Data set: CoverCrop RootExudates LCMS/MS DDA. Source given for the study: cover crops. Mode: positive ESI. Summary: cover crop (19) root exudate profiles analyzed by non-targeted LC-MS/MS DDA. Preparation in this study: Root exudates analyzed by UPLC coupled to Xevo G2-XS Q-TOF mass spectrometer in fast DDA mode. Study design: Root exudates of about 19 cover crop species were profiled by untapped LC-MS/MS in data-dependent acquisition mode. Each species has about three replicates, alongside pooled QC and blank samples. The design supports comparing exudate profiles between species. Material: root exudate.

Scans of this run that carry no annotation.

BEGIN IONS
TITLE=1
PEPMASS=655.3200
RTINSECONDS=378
120.0811 45
146.0601 34
182.1551 11
210.1491 47
247.1091 11
265.1181 100
266.1224 10
329.2239 10
355.2027 7
456.2497 5
474.2624 19
END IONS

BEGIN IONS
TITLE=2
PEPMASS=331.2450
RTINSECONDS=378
167.1180 47
249.1964 100
250.1994 10
END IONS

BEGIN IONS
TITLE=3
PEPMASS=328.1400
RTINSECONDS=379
77.0380 12
91.0538 13
93.0679 9
102.0555 6
103.0556 20
107.0863 7
118.0665 9
119.0494 8
120.0672 14
120.0815 100
121.0835 11
123.0462 18
130.0632 7
130.0751 5
132.0800 28
133.0895 6
135.1190 11
136.0783 11
142.0671 6
145.0696 6
146.0583 5
158.0624 4
162.1373 4
165.0549 10
165.0603 6
177.1011 8
182.1530 11
186.0559 9
203.0787 14
203.0882 5
236.1084 5
246.1222 5
246.1529 4
246.1892 5
247.1083 11
247.1810 10
END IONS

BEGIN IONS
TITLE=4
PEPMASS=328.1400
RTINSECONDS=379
91.0548 7
93.0699 4
95.0912 4
102.0577 4
103.0580 7
107.0904 5
118.0628 7
119.0495 9
120.0821 100
121.0805 4
121.0876 6
123.0454 7
132.0825 10
135.1146 6
135.1210 4
136.0745 10
142.0684 4
146.0595 7
147.0409 5
165.0572 8
177.1029 9
182.1566 11
203.1558 7
218.1004 5
230.1688 4
236.1099 5
247.1810 6
END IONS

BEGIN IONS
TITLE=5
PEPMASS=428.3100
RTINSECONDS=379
142.1229 100
143.1267 6
242.2119 36
243.2167 4
314.2325 37
315.2352 5
END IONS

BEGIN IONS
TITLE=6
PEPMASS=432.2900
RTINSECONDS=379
112.1129 100
140.0365 11
189.0640 6
194.1181 11
207.0657 17
219.1003 8
222.1119 46
222.1258 8
239.1409 10
251.1386 15
265.1086 60
281.2102 5
321.2186 59
322.2225 14
333.2190 50
334.2293 7
350.2265 5
350.2405 6
351.1885 5
351.2342 5
374.2613 4
414.2974 11
414.3146 29
415.2142 5
415.2625 5
415.3156 12
END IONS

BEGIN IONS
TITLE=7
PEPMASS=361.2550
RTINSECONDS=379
179.1181 49
197.1299 36
261.1977 11
279.2067 100
280.2102 12
END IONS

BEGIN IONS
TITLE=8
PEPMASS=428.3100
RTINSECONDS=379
142.1227 100
143.1261 5
242.2121 38
243.2170 4
314.2334 41
315.2351 6
END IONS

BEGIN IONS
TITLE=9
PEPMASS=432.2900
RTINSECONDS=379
100.1134 7
112.0383 8
112.1122 100
113.1131 6
140.0350 8
140.0427 5
194.1177 11
207.0617 8
219.1043 10
222.1129 55
223.1207 7
229.0482 6
251.1327 5
251.1439 12
265.1061 22
321.2160 64
322.2159 10
333.2218 36
334.2237 7
350.2308 8
350.2450 9
414.2381 5
414.3063 21
414.3201 15
415.2189 6
415.3120 7
END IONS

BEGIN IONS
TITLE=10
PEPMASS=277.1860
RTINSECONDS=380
67.0549 11
77.0358 10
77.0416 21
79.0541 44
81.0714 40
91.0547 77
93.0707 100
95.0502 20
95.0859 32
105.0703 64
106.0723 8
107.0865 70
108.0596 9
109.0668 8
109.0988 8
117.0704 8
119.0877 51
121.1012 24
123.0811 17
129.0716 9
131.0877 15
133.1007 29
135.1202 31
143.0856 7
145.1041 14
147.0812 7
147.1161 27
147.1226 11
149.1362 11
161.1380 7
163.1189 7
177.1273 7
185.1358 9
189.1295 7
195.0936 9
259.2046 7
END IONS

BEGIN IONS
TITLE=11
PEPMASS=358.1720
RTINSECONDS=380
107.0494 8
121.0285 100
121.0643 8
123.0450 8
135.0808 58
137.0599 5
165.0550 22
171.0820 11
173.0966 18
182.0815 10
187.1123 26
213.0917 63
214.0945 6
215.1065 16
217.0863 9
230.1197 12
231.1033 11
241.0869 32
259.0973 39
276.1261 5
END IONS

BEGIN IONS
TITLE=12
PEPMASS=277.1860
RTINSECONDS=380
67.0533 11
77.0404 18
79.0552 42
81.0666 12
81.0715 32
91.0551 81
93.0702 100
95.0515 11
95.0852 21
105.0693 39
105.0755 16
107.0479 6
107.0861 61
108.0917 8
109.0635 6
109.0971 7
109.1060 14
117.0699 11
119.0858 45
121.0963 8
121.1021 19
129.0701 7
131.0842 14
133.1023 23
135.0808 7
135.1141 12
135.1207 14
145.1027 8
147.1175 25
149.1342 12
157.1014 7
159.1196 10
161.1308 6
161.1384 9
163.1085 7
259.2053 11
END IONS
